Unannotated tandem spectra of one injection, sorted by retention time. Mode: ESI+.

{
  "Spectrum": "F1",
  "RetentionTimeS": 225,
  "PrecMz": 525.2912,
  "ions": [[271.131, 1.1], [525.292, 100.0]]
}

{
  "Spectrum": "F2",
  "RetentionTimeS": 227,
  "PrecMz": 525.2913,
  "ions": [[271.131, 2.7], [525.292, 100.0]]
}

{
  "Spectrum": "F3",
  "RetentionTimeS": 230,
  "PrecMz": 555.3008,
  "ions": [[495.244, 5.5], [496.248, 1.3], [553.249, 30.6], [555.301, 100.0]]
}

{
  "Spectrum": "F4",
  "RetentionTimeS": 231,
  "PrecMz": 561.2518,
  "ions": [[87.045, 3.6], [89.060, 36.8], [131.071, 4.6], [133.086, 100.0], [134.091, 3.5], [175.098, 4.8], [177.113, 51.2], [221.139, 10.1], [265.167, 3.9], [547.336, 21.5], [548.338, 3.5], [558.308, 6.9], [561.251, 58.5]]
}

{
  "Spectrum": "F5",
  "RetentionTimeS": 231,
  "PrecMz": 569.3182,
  "ions": [[293.144, 1.7], [569.319, 100.0]]
}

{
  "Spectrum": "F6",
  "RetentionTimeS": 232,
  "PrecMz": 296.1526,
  "ions": [[100.992, 27.2], [111.042, 22.2], [139.052, 21.3], [145.018, 79.0], [161.066, 35.2], [163.029, 63.9], [189.045, 85.4], [190.048, 24.2], [193.066, 18.2], [207.055, 78.3], [208.059, 25.1], [233.071, 100.0], [234.074, 50.9], [251.082, 56.1], [252.085, 21.1], [277.097, 48.8], [278.101, 33.2], [294.147, 25.7]]
}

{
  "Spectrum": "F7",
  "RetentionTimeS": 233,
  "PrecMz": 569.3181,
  "ions": [[293.144, 1.6], [569.319, 100.0]]
}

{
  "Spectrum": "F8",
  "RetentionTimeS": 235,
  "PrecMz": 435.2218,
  "ions": [[89.062, 0.7], [109.005, 0.9], [135.021, 1.9], [153.032, 0.8], [179.048, 0.8], [345.157, 0.6], [348.129, 0.8], [375.201, 2.7], [433.206, 15.6], [435.222, 100.0]]
}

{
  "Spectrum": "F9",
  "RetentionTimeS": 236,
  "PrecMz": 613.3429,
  "ions": [[613.345, 100.0], [613.673, 2.6], [613.762, 1.8]]
}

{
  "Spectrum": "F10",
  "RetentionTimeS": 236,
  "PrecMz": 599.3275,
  "ions": [[307.168, 0.9], [315.158, 2.5], [315.660, 1.0], [539.272, 3.3], [540.272, 0.7], [597.276, 21.0], [597.348, 1.1], [599.327, 100.0]]
}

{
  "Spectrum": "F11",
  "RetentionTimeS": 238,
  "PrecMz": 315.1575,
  "ions": [[100.992, 9.5], [145.018, 30.9], [161.065, 28.0], [163.029, 29.2], [174.074, 18.7], [183.079, 15.8], [189.045, 53.3], [196.087, 19.8], [205.092, 11.9], [207.055, 43.5], [218.100, 13.1], [233.071, 75.3], [251.082, 38.0], [259.086, 9.2], [271.131, 16.1], [277.097, 48.2], [293.145, 43.4], [315.158, 100.0]]
}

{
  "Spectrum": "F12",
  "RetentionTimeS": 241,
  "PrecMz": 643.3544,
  "ions": [[164.071, 0.6], [182.082, 0.6], [196.098, 0.6], [319.167, 1.5], [337.172, 0.7], [583.299, 1.2], [641.302, 16.6], [643.354, 100.0]]
}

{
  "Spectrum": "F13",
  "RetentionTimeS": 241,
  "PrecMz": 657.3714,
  "ions": [[337.170, 0.5], [657.372, 100.0]]
}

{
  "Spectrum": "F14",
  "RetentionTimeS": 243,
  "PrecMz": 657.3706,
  "ions": [[657.371, 100.0], [657.713, 1.6], [657.803, 1.1]]
}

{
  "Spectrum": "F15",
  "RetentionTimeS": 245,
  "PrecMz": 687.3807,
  "ions": [[182.081, 0.5], [359.181, 0.7], [627.320, 0.5], [685.330, 14.6], [687.381, 100.0]]
}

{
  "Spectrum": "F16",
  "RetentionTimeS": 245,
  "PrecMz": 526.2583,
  "ions": [[359.185, 25.6], [359.687, 6.7], [362.193, 4.5], [393.211, 5.3], [437.237, 6.5], [463.254, 3.4], [481.263, 7.3], [523.275, 100.0], [524.278, 38.6], [526.261, 19.4]]
}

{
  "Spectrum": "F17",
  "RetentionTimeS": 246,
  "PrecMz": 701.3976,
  "ions": [[701.398, 100.0], [701.751, 1.8], [701.844, 1.3]]
}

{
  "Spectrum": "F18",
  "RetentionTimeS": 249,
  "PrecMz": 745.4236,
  "ions": [[745.424, 100.0], [745.789, 0.8]]
}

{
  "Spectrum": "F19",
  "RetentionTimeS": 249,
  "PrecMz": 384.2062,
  "ions": [[89.060, 3.6], [133.086, 2.9], [145.018, 1.2], [163.028, 0.8], [177.113, 1.7], [189.045, 1.7], [207.055, 1.3], [218.100, 0.7], [233.071, 2.7], [240.114, 0.6], [251.082, 1.6], [277.098, 1.8], [321.124, 0.7], [359.686, 1.4], [381.198, 2.2], [381.699, 5.9], [382.200, 1.9], [384.206, 100.0]]
}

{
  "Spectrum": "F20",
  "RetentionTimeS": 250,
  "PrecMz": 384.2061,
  "ions": [[89.061, 4.0], [133.087, 3.5], [145.018, 1.5], [163.029, 1.0], [177.113, 1.6], [189.045, 2.0], [207.056, 2.0], [218.100, 1.0], [233.071, 2.9], [234.074, 0.9], [251.082, 1.3], [260.154, 2.4], [277.097, 2.2], [359.686, 1.1], [381.197, 2.0], [381.700, 6.0], [382.201, 2.1], [384.206, 100.0]]
}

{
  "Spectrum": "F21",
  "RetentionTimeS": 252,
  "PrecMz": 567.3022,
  "ions": [[135.021, 0.8], [403.211, 0.6], [507.280, 0.8], [565.292, 0.8], [567.302, 100.0]]
}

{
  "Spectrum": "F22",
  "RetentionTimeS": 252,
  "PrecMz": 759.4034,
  "ions": [[155.072, 0.8], [180.104, 0.9], [182.082, 1.2], [303.171, 1.9], [701.403, 1.1], [757.397, 0.9], [759.404, 100.0]]
}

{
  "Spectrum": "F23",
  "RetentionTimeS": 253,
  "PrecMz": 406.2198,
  "ions": [[89.061, 3.4], [133.087, 3.0], [145.018, 0.6], [163.029, 0.7], [177.113, 1.5], [189.045, 1.2], [196.087, 0.7], [207.054, 0.7], [233.072, 2.1], [240.113, 0.8], [251.083, 1.3], [277.099, 1.5], [381.197, 1.0], [381.700, 0.7], [403.211, 3.0], [403.713, 4.7], [404.214, 1.3], [406.220, 100.0]]
}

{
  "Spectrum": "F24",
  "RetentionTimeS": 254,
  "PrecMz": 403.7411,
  "ions": [[89.061, 100.0], [103.040, 23.8], [133.087, 89.3], [144.078, 22.4], [163.030, 20.1], [177.113, 49.8], [189.045, 39.0], [196.088, 37.0], [207.056, 34.7], [218.100, 27.8], [233.071, 74.3], [240.113, 24.4], [251.082, 43.5], [261.104, 51.1], [262.125, 19.0], [277.098, 67.0], [321.125, 26.2], [381.199, 58.3]]
}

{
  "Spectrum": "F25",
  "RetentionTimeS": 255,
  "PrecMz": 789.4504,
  "ions": [[123.084, 0.8], [125.062, 0.5], [131.084, 0.7], [141.095, 0.6], [155.069, 1.5], [173.083, 0.6], [180.101, 1.0], [195.102, 0.9], [221.124, 0.7], [237.153, 0.7], [273.167, 0.5], [303.131, 0.6], [303.173, 0.8], [425.222, 1.0], [786.332, 0.6], [787.341, 2.0], [787.426, 1.9], [789.448, 100.0]]
}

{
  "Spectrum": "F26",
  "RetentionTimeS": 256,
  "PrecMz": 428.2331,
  "ions": [[89.061, 2.2], [133.087, 2.2], [144.078, 0.5], [177.114, 1.2], [189.045, 0.8], [196.086, 0.5], [207.055, 0.6], [218.100, 0.6], [233.072, 1.7], [240.114, 0.7], [251.083, 0.9], [277.098, 1.3], [403.212, 0.9], [403.714, 0.7], [425.224, 4.6], [425.726, 3.8], [426.227, 1.1], [428.233, 100.0]]
}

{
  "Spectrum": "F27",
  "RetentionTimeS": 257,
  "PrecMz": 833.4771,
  "ions": [[833.476, 100.0]]
}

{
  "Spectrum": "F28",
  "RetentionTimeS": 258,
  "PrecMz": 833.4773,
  "ions": [[83.049, 0.7], [95.050, 0.6], [131.087, 0.6], [133.088, 0.6], [151.077, 0.6], [155.070, 0.8], [176.101, 0.7], [182.083, 0.7], [219.139, 0.7], [263.167, 0.6], [289.183, 0.5], [291.164, 0.6], [305.185, 0.8], [361.175, 1.0], [830.411, 0.6], [831.379, 1.3], [831.456, 1.6], [833.477, 100.0]]
}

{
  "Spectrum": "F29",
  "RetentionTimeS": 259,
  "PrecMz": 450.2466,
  "ions": [[89.061, 1.9], [133.087, 1.6], [144.078, 0.8], [177.113, 1.1], [189.045, 0.5], [218.100, 0.6], [233.071, 1.0], [251.081, 0.6], [277.097, 0.9], [425.224, 0.6], [447.237, 4.8], [447.739, 2.8], [448.240, 1.1], [450.247, 100.0]]
}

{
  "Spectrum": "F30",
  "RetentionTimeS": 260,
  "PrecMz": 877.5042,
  "ions": [[877.504, 100.0]]
}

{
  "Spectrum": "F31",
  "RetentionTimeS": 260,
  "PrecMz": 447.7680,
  "ions": [[89.061, 91.6], [103.040, 19.3], [133.087, 100.0], [144.078, 27.9], [166.089, 17.4], [174.075, 19.0], [177.113, 65.2], [180.103, 23.6], [196.087, 28.3], [207.053, 17.1], [218.099, 21.8], [221.139, 24.5], [233.072, 38.4], [240.113, 19.7], [251.081, 25.3], [277.098, 33.9], [425.224, 28.2], [425.726, 18.0]]
}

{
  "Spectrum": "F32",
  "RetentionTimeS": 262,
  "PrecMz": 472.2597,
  "ions": [[89.061, 1.2], [133.087, 1.6], [144.078, 0.7], [166.090, 0.6], [177.114, 1.2], [469.251, 3.3], [469.753, 2.6], [470.253, 0.8], [472.260, 100.0]]
}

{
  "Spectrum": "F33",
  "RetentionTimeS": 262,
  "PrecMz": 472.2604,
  "ions": [[89.061, 1.6], [133.087, 2.0], [144.077, 0.5], [166.089, 0.8], [177.114, 1.0], [233.070, 0.6], [345.180, 0.8], [469.252, 4.1], [469.753, 2.2], [470.254, 1.0], [472.260, 100.0]]
}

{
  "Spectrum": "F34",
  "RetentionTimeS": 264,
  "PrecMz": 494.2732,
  "ions": [[89.061, 1.1], [133.087, 1.2], [144.078, 0.5], [177.113, 0.8], [491.264, 2.3], [491.766, 2.0], [492.267, 0.9], [494.273, 100.0]]
}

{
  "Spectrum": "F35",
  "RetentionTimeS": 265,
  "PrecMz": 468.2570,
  "ions": [[89.061, 12.0], [133.087, 10.0], [271.147, 4.8], [285.163, 6.6], [343.167, 18.5], [344.176, 100.0], [345.179, 21.6], [468.251, 10.4]]
}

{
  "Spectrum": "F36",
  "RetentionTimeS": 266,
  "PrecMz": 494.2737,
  "ions": [[89.061, 1.2], [133.087, 1.6], [144.078, 0.7], [177.113, 0.9], [491.265, 2.7], [491.767, 1.7], [492.265, 0.9], [494.273, 100.0]]
}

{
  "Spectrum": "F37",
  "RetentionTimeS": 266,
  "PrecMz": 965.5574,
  "ions": [[81.071, 0.6], [131.084, 0.7], [141.056, 0.5], [149.099, 0.6], [151.075, 0.5], [155.071, 2.2], [169.088, 0.5], [193.124, 0.5], [417.181, 0.6], [577.343, 0.7], [965.557, 100.0]]
}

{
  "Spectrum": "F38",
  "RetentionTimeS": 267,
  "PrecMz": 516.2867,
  "ions": [[89.061, 1.0], [133.087, 1.3], [144.078, 0.6], [177.113, 0.9], [513.277, 2.4], [513.779, 1.5], [514.281, 0.6], [516.287, 100.0]]
}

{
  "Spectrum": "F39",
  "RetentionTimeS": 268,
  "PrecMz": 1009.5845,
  "ions": [[133.088, 0.5], [177.114, 0.5], [341.153, 1.4], [1005.443, 1.0], [1006.444, 1.1], [1009.583, 100.0]]
}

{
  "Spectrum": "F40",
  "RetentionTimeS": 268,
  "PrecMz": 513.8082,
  "ions": [[89.061, 86.2], [133.087, 100.0], [144.079, 34.4], [166.090, 25.2], [177.114, 77.3], [180.102, 14.3], [188.105, 11.7], [196.088, 9.6], [221.141, 23.2], [233.075, 12.3], [262.129, 10.4], [277.098, 17.6], [357.183, 31.7], [391.195, 11.0], [491.269, 15.4], [510.782, 16.3], [511.178, 15.0], [512.250, 18.5]]
}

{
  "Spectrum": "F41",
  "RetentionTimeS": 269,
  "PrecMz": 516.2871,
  "ions": [[89.061, 4.6], [102.068, 1.1], [124.080, 1.2], [133.087, 5.8], [144.078, 0.7], [166.089, 0.9], [177.114, 2.5], [345.150, 0.5], [357.184, 0.8], [513.277, 2.3], [513.780, 1.3], [514.280, 1.0], [516.287, 100.0]]
}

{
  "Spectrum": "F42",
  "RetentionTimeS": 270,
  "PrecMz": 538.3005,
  "ions": [[89.061, 1.0], [133.087, 1.2], [144.078, 0.5], [177.114, 0.7], [535.291, 1.8], [535.792, 1.1], [536.294, 0.5], [538.301, 100.0]]
}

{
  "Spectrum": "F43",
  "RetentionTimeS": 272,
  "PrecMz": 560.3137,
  "ions": [[89.061, 0.9], [133.087, 1.1], [144.078, 0.7], [177.113, 0.7], [557.305, 1.9], [557.806, 1.1], [558.306, 0.5], [560.314, 100.0]]
}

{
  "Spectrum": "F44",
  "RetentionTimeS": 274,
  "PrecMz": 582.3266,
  "ions": [[89.061, 0.6], [133.087, 1.1], [144.078, 0.6], [177.114, 0.8], [579.319, 1.7], [579.820, 1.0], [582.327, 100.0]]
}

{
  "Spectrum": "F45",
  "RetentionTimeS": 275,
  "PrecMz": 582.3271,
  "ions": [[89.061, 1.0], [133.087, 1.4], [144.078, 0.7], [177.113, 0.8], [579.318, 1.7], [579.819, 0.9], [580.321, 0.5], [582.327, 100.0]]
}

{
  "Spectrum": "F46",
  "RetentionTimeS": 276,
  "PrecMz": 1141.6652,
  "ions": [[141.058, 1.2], [155.073, 5.4], [157.103, 1.6], [169.088, 1.2], [183.115, 1.3], [191.096, 1.9], [252.143, 1.1], [263.168, 1.4], [291.164, 1.1], [303.177, 1.5], [345.150, 1.1], [351.213, 1.3], [472.246, 1.5], [593.347, 1.1], [629.397, 1.1], [639.295, 1.8], [661.294, 1.1], [1141.664, 100.0]]
}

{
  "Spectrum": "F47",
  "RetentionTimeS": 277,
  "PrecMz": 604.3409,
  "ions": [[89.061, 0.9], [133.087, 1.4], [144.078, 0.7], [166.091, 0.6], [177.113, 0.9], [601.331, 1.5], [601.834, 1.1], [602.335, 0.5], [604.341, 100.0]]
}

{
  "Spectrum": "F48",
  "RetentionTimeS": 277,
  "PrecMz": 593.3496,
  "ions": [[89.061, 66.4], [131.072, 6.2], [133.087, 100.0], [134.090, 7.3], [144.078, 48.6], [166.091, 25.3], [177.114, 64.6], [188.104, 9.7], [221.141, 17.9], [287.149, 5.8], [343.169, 45.7], [344.174, 19.9], [466.239, 6.2], [467.242, 6.4], [589.819, 29.6], [590.320, 37.7], [590.824, 11.3], [591.320, 17.9]]
}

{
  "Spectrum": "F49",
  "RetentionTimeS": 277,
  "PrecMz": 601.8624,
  "ions": [[89.061, 67.3], [124.082, 8.7], [133.087, 100.0], [144.078, 36.4], [166.091, 41.0], [177.113, 56.2], [178.119, 6.3], [180.104, 11.2], [188.105, 11.6], [210.119, 7.9], [221.141, 17.1], [301.157, 6.1], [462.208, 7.7], [598.337, 15.6], [598.838, 9.8], [599.242, 18.9], [600.240, 9.8], [600.308, 30.5]]
}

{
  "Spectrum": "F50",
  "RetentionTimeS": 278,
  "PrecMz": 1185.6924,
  "ions": [[133.087, 0.9], [141.090, 0.9], [155.072, 2.8], [157.103, 0.8], [167.106, 0.8], [209.139, 1.3], [243.142, 0.9], [293.184, 0.8], [343.199, 1.0], [430.333, 1.0], [472.254, 1.6], [494.226, 0.9], [591.321, 4.3], [592.328, 2.8], [593.335, 1.4], [613.305, 1.0], [1168.452, 0.8], [1185.690, 100.0]]
}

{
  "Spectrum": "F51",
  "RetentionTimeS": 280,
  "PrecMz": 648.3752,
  "ions": [[89.062, 0.8], [133.089, 1.4], [144.080, 0.8], [166.093, 0.6], [177.116, 0.9], [645.367, 2.0], [645.870, 1.1], [646.369, 0.6], [648.376, 100.0]]
}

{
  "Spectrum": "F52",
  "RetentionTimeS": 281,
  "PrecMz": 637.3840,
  "ions": [[89.062, 58.8], [133.089, 100.0], [134.092, 7.9], [144.080, 42.4], [166.093, 29.9], [177.116, 50.2], [188.107, 13.1], [221.143, 17.9], [345.152, 26.6], [346.159, 16.0], [347.169, 7.2], [389.154, 6.8], [472.255, 24.4], [512.223, 10.3], [633.854, 43.0], [634.357, 41.0], [634.858, 14.3], [635.354, 8.5]]
}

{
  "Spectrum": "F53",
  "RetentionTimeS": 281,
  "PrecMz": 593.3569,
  "ions": [[343.180, 100.0], [344.186, 94.6], [345.190, 22.9], [466.253, 5.9], [467.259, 5.5], [468.268, 20.6], [469.274, 16.2], [470.279, 4.8], [591.342, 15.5], [593.356, 33.3]]
}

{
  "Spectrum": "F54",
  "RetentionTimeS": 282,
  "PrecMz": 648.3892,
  "ions": [[80.058, 0.8], [87.048, 1.0], [89.064, 5.2], [102.072, 2.4], [124.085, 1.8], [133.091, 10.6], [144.082, 1.0], [146.100, 1.2], [155.106, 0.9], [166.096, 0.9], [177.119, 4.9], [193.057, 1.5], [221.147, 0.9], [237.085, 1.1], [615.340, 0.8], [645.379, 2.4], [645.881, 0.9], [648.388, 100.0]]
}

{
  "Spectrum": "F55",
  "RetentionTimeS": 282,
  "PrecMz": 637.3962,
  "ions": [[89.064, 74.9], [133.091, 100.0], [144.083, 43.3], [166.096, 30.1], [177.119, 53.2], [180.110, 19.7], [221.148, 16.2], [345.161, 21.7], [346.168, 17.7], [347.175, 16.5], [387.149, 19.3], [388.152, 16.2], [472.264, 30.0], [512.235, 43.9], [514.245, 14.8], [633.869, 38.7], [634.368, 42.9], [635.319, 23.4]]
}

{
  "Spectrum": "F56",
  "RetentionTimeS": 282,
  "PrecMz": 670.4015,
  "ions": [[89.064, 1.0], [133.091, 1.5], [144.082, 0.7], [166.097, 0.8], [177.119, 0.9], [667.394, 2.1], [667.895, 1.3], [668.396, 0.6], [670.402, 100.0]]
}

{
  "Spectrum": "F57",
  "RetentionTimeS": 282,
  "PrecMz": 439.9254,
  "ions": [[73.032, 11.1], [80.058, 14.2], [89.064, 87.9], [102.072, 24.9], [103.043, 10.6], [124.084, 31.4], [133.091, 100.0], [144.083, 10.9], [146.102, 10.0], [166.095, 13.2], [177.119, 44.0], [221.149, 11.0], [349.198, 16.4], [393.226, 17.5], [437.257, 40.4], [437.916, 16.6], [438.258, 20.4], [439.922, 16.7]]
}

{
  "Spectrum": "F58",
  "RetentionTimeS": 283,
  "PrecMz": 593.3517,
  "ions": [[343.177, 100.0], [344.183, 78.5], [345.189, 30.8], [346.193, 4.6], [466.249, 5.6], [467.256, 5.2], [468.264, 13.1], [469.271, 10.9], [470.280, 28.8], [471.283, 6.6], [591.336, 14.7], [593.351, 20.7]]
}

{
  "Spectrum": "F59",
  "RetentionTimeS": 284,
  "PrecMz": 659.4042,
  "ions": [[89.063, 75.0], [133.090, 100.0], [144.081, 37.9], [166.094, 38.7], [177.118, 75.7], [221.144, 19.1], [301.164, 17.7], [303.180, 16.4], [345.156, 18.1], [346.162, 45.9], [347.172, 16.7], [429.181, 22.5], [472.258, 41.2], [655.875, 70.7], [656.377, 52.2], [656.873, 22.4], [657.339, 29.7], [657.384, 45.0]]
}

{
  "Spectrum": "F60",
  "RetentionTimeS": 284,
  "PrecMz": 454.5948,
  "ions": [[73.032, 20.1], [80.058, 13.4], [87.048, 11.6], [89.063, 100.0], [102.071, 24.8], [124.083, 24.3], [133.090, 79.9], [144.081, 22.5], [146.099, 13.7], [166.093, 13.8], [177.118, 43.9], [180.108, 7.4], [221.147, 14.0], [349.197, 13.3], [393.222, 18.3], [437.248, 15.9], [438.251, 6.2], [452.920, 13.3]]
}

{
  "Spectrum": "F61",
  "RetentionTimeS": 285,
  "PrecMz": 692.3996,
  "ions": [[89.062, 2.6], [124.082, 0.9], [133.088, 5.5], [144.080, 1.2], [166.093, 0.9], [177.115, 2.5], [192.106, 0.5], [193.055, 0.6], [221.142, 0.6], [237.079, 0.7], [430.340, 0.8], [689.388, 1.9], [689.891, 1.0], [690.400, 0.5], [692.399, 100.0]]
}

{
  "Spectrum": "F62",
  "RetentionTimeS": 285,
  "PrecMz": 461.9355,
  "ions": [[73.031, 31.8], [80.056, 22.4], [87.046, 13.7], [89.062, 98.3], [90.065, 7.5], [102.070, 48.2], [103.040, 7.8], [124.082, 26.8], [133.088, 100.0], [134.091, 7.3], [144.079, 12.7], [146.096, 8.2], [166.091, 16.1], [177.115, 41.8], [180.105, 17.7], [277.099, 7.2], [444.317, 11.6], [459.237, 13.8]]
}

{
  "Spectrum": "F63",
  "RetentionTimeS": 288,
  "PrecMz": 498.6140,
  "ions": [[89.062, 28.2], [124.081, 9.0], [133.088, 47.7], [144.079, 17.2], [166.091, 14.9], [177.114, 29.7], [180.106, 7.6], [189.045, 6.4], [218.102, 6.6], [221.142, 7.4], [233.075, 11.1], [251.086, 8.8], [277.101, 9.1], [345.148, 6.1], [375.161, 11.3], [481.270, 7.7], [496.607, 100.0], [496.942, 61.6]]
}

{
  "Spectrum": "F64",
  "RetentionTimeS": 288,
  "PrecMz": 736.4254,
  "ions": [[89.062, 2.1], [102.069, 0.7], [133.088, 4.3], [144.078, 1.0], [166.091, 1.2], [177.115, 2.6], [180.105, 1.6], [188.107, 0.8], [250.113, 3.0], [301.158, 0.7], [303.175, 0.9], [307.132, 1.1], [343.171, 1.1], [591.325, 0.9], [733.415, 1.7], [733.918, 1.0], [734.412, 1.2], [736.425, 100.0]]
}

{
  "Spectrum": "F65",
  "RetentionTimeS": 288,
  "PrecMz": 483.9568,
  "ions": [[73.031, 18.3], [87.046, 25.4], [89.062, 96.4], [102.069, 33.9], [124.082, 40.8], [133.088, 100.0], [144.078, 18.1], [146.095, 17.5], [166.089, 27.9], [177.114, 49.4], [180.105, 25.1], [215.133, 41.0], [301.160, 22.8], [319.143, 18.6], [343.170, 16.3], [393.216, 15.9], [481.268, 45.2], [482.280, 15.0]]
}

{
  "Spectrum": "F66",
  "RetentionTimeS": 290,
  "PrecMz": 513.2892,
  "ions": [[89.061, 19.1], [102.070, 4.5], [124.082, 7.9], [133.088, 21.8], [144.078, 8.6], [166.092, 4.4], [177.115, 14.8], [197.120, 2.8], [215.131, 51.8], [216.135, 6.0], [233.074, 2.8], [259.159, 5.7], [303.186, 4.7], [393.215, 4.0], [511.219, 3.8], [511.282, 22.5], [511.617, 17.8], [513.289, 100.0]]
}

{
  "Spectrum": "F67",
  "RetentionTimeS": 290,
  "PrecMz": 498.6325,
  "ions": [[89.062, 8.9], [97.103, 3.3], [125.098, 4.6], [133.088, 13.0], [177.114, 5.4], [197.121, 6.1], [215.131, 100.0], [216.134, 11.2], [259.158, 12.3], [303.184, 5.9]]
}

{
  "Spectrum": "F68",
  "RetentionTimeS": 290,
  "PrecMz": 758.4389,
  "ions": [[89.061, 8.8], [102.069, 3.9], [124.083, 3.1], [131.071, 2.0], [131.087, 2.2], [133.088, 12.8], [177.115, 6.8], [180.105, 2.6], [278.104, 3.6], [301.156, 2.0], [303.178, 2.7], [344.176, 2.0], [397.181, 3.8], [398.182, 2.0], [593.342, 4.4], [755.422, 5.0], [756.417, 3.3], [758.438, 100.0]]
}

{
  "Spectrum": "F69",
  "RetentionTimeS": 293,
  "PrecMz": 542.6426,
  "ions": [[89.061, 16.2], [102.069, 3.5], [124.081, 3.9], [125.097, 5.0], [133.088, 22.8], [144.079, 6.2], [146.096, 3.3], [166.091, 3.8], [177.114, 11.7], [197.120, 4.9], [215.131, 100.0], [216.134, 12.1], [221.141, 3.5], [259.157, 13.1], [303.183, 9.8], [540.633, 9.9], [540.968, 6.4], [542.640, 57.3]]
}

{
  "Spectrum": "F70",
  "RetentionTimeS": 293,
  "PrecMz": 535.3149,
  "ions": [[73.030, 4.2], [80.057, 3.2], [87.046, 3.3], [89.061, 16.4], [102.069, 4.9], [124.082, 6.8], [133.088, 21.8], [144.080, 4.0], [166.092, 4.2], [177.114, 10.3], [363.168, 6.2], [475.260, 8.4], [532.624, 4.3], [533.264, 100.0]]
}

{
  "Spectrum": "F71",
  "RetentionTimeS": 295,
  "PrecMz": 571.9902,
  "ions": [[89.062, 2.7], [124.082, 0.7], [133.088, 4.5], [144.079, 2.4], [166.091, 2.8], [177.114, 3.0], [188.104, 0.9], [199.096, 0.7], [210.118, 0.9], [215.131, 0.9], [221.143, 1.0], [277.097, 0.9], [525.293, 0.6], [569.315, 1.8], [569.408, 0.6], [569.984, 9.5], [570.319, 7.5], [571.990, 100.0]]
}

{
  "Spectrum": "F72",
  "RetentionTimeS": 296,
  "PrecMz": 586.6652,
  "ions": [[89.061, 6.9], [125.098, 3.5], [133.087, 12.0], [144.079, 3.4], [177.115, 6.1], [197.119, 5.2], [215.130, 100.0], [216.134, 10.7], [259.157, 13.8], [303.183, 8.5], [347.209, 3.5], [584.658, 7.6], [584.994, 6.2], [586.666, 87.3]]
}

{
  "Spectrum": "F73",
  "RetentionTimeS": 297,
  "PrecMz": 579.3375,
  "ions": [[80.056, 3.6], [87.045, 3.8], [89.061, 17.7], [102.069, 6.2], [124.082, 7.3], [133.087, 29.5], [144.078, 8.5], [166.091, 8.3], [177.114, 15.8], [188.106, 3.5], [221.140, 3.3], [407.193, 3.1], [519.286, 7.8], [576.311, 4.2], [576.649, 9.8], [576.982, 9.0], [577.292, 100.0], [579.345, 7.7]]
}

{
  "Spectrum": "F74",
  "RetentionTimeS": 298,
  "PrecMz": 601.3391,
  "ions": [[89.061, 12.5], [124.081, 2.8], [133.087, 18.2], [144.078, 7.6], [166.091, 4.2], [177.113, 8.5], [180.104, 5.4], [215.129, 27.0], [216.133, 3.8], [221.139, 3.8], [259.156, 5.2], [301.126, 3.0], [303.178, 2.7], [315.136, 2.8], [357.183, 2.8], [599.331, 8.7], [599.667, 6.0], [601.338, 100.0]]
}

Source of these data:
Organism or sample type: Homo sapiens
Instrument: maXis
Preparation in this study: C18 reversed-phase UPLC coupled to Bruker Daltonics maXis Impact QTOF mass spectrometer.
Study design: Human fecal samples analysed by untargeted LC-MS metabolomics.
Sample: material: feces; method: C18 reversed-phase UPLC, Bruker maXis Impact QTOF
Study: ONR - Human- QTOF
